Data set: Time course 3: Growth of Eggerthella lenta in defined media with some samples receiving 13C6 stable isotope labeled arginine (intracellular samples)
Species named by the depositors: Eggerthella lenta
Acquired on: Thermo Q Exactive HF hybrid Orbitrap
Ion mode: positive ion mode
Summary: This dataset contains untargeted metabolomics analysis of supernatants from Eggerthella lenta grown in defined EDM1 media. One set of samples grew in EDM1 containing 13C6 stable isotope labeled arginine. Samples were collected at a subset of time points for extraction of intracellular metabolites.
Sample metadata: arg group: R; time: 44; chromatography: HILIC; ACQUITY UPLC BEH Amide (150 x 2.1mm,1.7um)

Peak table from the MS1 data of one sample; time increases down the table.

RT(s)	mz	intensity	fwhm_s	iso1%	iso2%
390	113.107	1.5e5	27	-	-
391	196.121	6.7e4	6	-	-
391	89.107	4.7e4	16	-	-
391	193.930	4.4e4	39	-	-
391	73.076	4.1e5	5	-	-
391	92.037	2.5e5	22	-	-
391	145.170	2.1e5	21	-	-
391	214.064	1.7e5	6	-	-
391	214.057	1.2e5	5	-	-
391	214.130	7.5e4	11	-	-
391	190.107	6.0e4	3	-	-
391	197.092	4.4e4	17	-	-
392	117.139	1.0e5	35	-	-
392	196.184	8.2e4	24	-	-
392	78.042	5.2e4	10	-	-
392	196.222	5.2e4	5	-	-
393	146.118	2.7e5	4	10	-
393	100.112	2.4e5	37	9	-
393	214.151	2.0e5	8	-	-
393	214.126	9.3e4	4	-	-
393	118.068	6.4e4	20	-	-
393	74.109	6.1e4	9	-	-
393	277.861	5.8e4	36	-	-
393	158.035	4.4e4	6	-	-
393	76.076	1.2e5	4	-	-
394	198.177	2.3e5	7	-	-
394	120.104	2.0e5	6	-	-
394	60.045	2.0e5	3	-	-
394	60.064	1.7e5	14	-	-
394	74.108	9.1e4	18	-	-
394	90.055	3.6e5	13	-	-
394	254.161	2.2e5	3	-	-
394	215.105	8.9e4	6	-	-
394	197.168	8.7e4	23	-	-
394	233.122	6.7e4	11	-	-
394	231.130	6.2e4	12	-	-
394	133.927	5.0e4	6	-	-
395	70.065	5.0e5	8	8	-
395	114.092	3.5e5	43	-	-
395	196.181	1.9e5	47	-	-
395	235.145	7.1e4	2	-	-
395	214.051	7.0e4	7	-	-
395	160.133	6.5e4	4	-	-
395	198.196	5.9e4	8	-	-
395	196.118	5.0e4	6	-	-
395	140.082	4.7e4	3	-	-
396	157.109	7.1e5	3	-	-
396	214.112	2.4e5	17	-	-
396	132.105	4.3e4	24	-	-
396	213.868	4.3e4	8	-	-
396	214.036	1.7e5	6	-	-
396	127.087	6.9e4	11	-	-
397	713.068	1.4e5	6	-	-
397	709.075	6.1e4	5	-	-
397	118.069	4.8e4	10	-	-
398	74.093	8.5e4	15	-	-
398	231.103	5.8e4	9	-	-
399	77.039	6.8e5	26	-	-
399	60.045	2.4e5	4	-	-
399	715.065	1.2e5	6	-	-
399	360.202	9.1e4	4	-	-
399	217.098	6.4e4	58	-	-
399	717.063	6.3e4	6	-	-
399	150.059	1.3e5	13	-	-
399	244.100	1.2e5	3	-	-
399	711.071	1.1e5	6	-	-
399	130.050	9.1e4	8	-	-
399	159.027	4.6e4	17	-	-
400	72.081	7.9e5	5	-	-
400	214.071	3.2e5	18	-	-
400	214.033	2.9e5	6	11	-
400	84.911	2.7e5	2	-	-
400	60.058	4.3e4	8	-	-
401	60.045	2.6e5	6	-	-
401	70.065	6.2e5	13	-	-
401	210.113	1.4e5	3	-	-
401	86.909	1.4e5	4	-	-
402	206.085	2.1e5	3	-	-
402	109.076	4.5e4	16	-	-
402	122.027	4.4e4	6	-	-
403	191.085	1.5e5	3	-	-
403	214.045	4.3e4	6	-	-
403	212.212	4.3e4	5	-	-
403	241.228	4.3e4	10	-	-
404	86.097	7.6e5	5	-	-
404	101.107	5.6e5	34	7	-
404	145.109	3.2e5	3	-	-
404	75.094	1.1e5	13	-	-
404	184.933	7.2e4	6	-	-
405	213.207	9.1e4	9	-	-
405	214.978	9.1e4	9	-	-
405	214.067	1.6e5	6	-	-
405	258.145	7.8e4	2	-	-
406	214.109	2.8e5	6	-	-
406	196.156	7.7e4	9	-	-
406	231.130	4.9e4	4	-	-
406	196.221	4.7e4	18	-	-
407	214.148	2.6e5	14	-	-
407	106.086	1.2e5	9	-	-
407	130.065	1.2e5	6	-	-
407	254.161	7.3e4	3	-	-
407	162.076	4.3e4	3	-	-
407	265.112	3.2e5	4	-	-
407	159.092	2.6e5	3	-	-
407	146.060	2.5e5	3	-	-
407	171.113	1.5e5	4	-	-
407	132.081	1.3e5	3	-	-
407	144.081	1.2e5	3	-	-
407	206.095	1.1e5	3	-	-
407	122.072	5.3e4	3	-	-
408	72.081	7.2e5	4	-	-
408	281.009	7.2e5	3	-	-
408	112.896	4.5e5	3	-	-
408	114.893	1.4e5	4	-	-
408	89.107	4.5e4	8	-	-
408	131.049	7.2e5	3	10	-
408	149.060	5.2e5	3	9	-
408	107.049	4.2e5	3	-	-
408	167.083	4.0e5	3	-	-
408	90.055	3.1e5	16	-	-
408	91.054	2.6e5	4	-	-
408	60.045	2.5e5	16	-	-
408	121.078	1.1e5	3	-	-
408	379.169	1.1e5	3	-	-
408	93.070	8.5e4	3	-	-
408	166.689	7.5e4	3	-	-
408	121.065	7.4e4	4	-	-
408	77.037	7.2e4	22	-	-
408	165.485	6.0e4	4	-	-
408	169.170	4.9e4	5	-	-
408	159.027	4.7e4	7	-	-
409	325.960	7.3e5	3	-	-
409	409.921	4.5e5	3	-	-
409	445.034	3.3e5	3	-	-
409	327.958	2.0e5	2	-	-
409	411.919	1.4e5	2	-	-
409	493.883	1.2e5	2	-	-
409	60.499	7.7e4	3	-	-
409	60.500	5.9e4	3	-	-
409	190.087	4.8e4	4	-	-
410	577.844	7.0e4	2	-	-
410	214.057	8.2e4	13	-	-
411	247.058	1.8e5	4	-	-
411	380.219	1.2e5	4	-	-
411	209.102	5.7e4	5	-	-
412	234.126	6.5e5	6	14	8
412	101.107	5.0e5	26	7	-
412	111.092	3.7e5	34	-	-
412	236.141	1.8e5	6	-	-
412	63.010	8.1e4	6	-	-
412	126.921	7.6e4	4	-	-
412	794.616	6.2e4	4	-	-
412	294.844	5.7e4	4	-	-
412	63.011	5.7e4	6	-	-
412	374.809	2.3e5	8	-	-
412	201.089	1.3e5	6	-	-
412	79.990	1.2e5	6	-	-
412	460.769	1.2e5	8	-	-
412	156.042	7.5e4	6	-	-
413	72.081	7.7e5	14	-	-
413	458.771	2.7e5	8	-	-
413	542.732	1.8e5	8	-	-
413	117.139	1.5e5	9	-	-
413	203.224	1.4e5	8	-	-
413	544.731	1.1e5	6	-	-
413	376.807	8.4e4	9	-	-
413	154.134	6.6e4	33	-	-
413	710.655	6.1e4	6	-	-
413	712.653	6.0e4	6	-	-
413	197.069	5.8e4	5	-	-
413	197.168	5.7e4	10	-	-
413	198.196	4.5e4	4	-	-
413	70.065	5.9e5	11	-	-
413	214.109	2.7e5	5	-	-
413	120.103	2.7e5	15	-	-
413	126.103	1.0e5	14	-	-
413	626.693	9.7e4	7	-	-
413	182.165	9.6e4	55	-	-
413	170.129	9.4e4	63	-	-
413	628.692	7.3e4	6	-	-
413	144.113	4.8e4	4	-	-
413	140.127	4.7e4	15	-	-
413	140.996	4.6e4	6	-	-
413	198.160	4.3e4	4	-	-
414	214.030	1.7e5	5	-	-
414	214.144	1.6e5	3	-	-
415	291.975	2.7e5	3	-	-
415	198.177	1.6e5	8	-	-
415	627.821	1.2e5	3	-	-
415	375.937	1.0e5	3	-	-
415	214.134	4.4e4	5	-	-
416	75.100	7.6e5	5	-	-
416	159.113	3.5e5	26	-	-
416	282.816	1.2e5	5	-	-
416	459.898	9.3e4	3	-	-
416	543.859	8.3e4	3	-	-
416	173.129	6.7e4	7	-	-
416	73.029	5.8e4	3	-	-
416	293.973	5.3e4	3	-	-
416	532.703	5.1e4	5	-	-
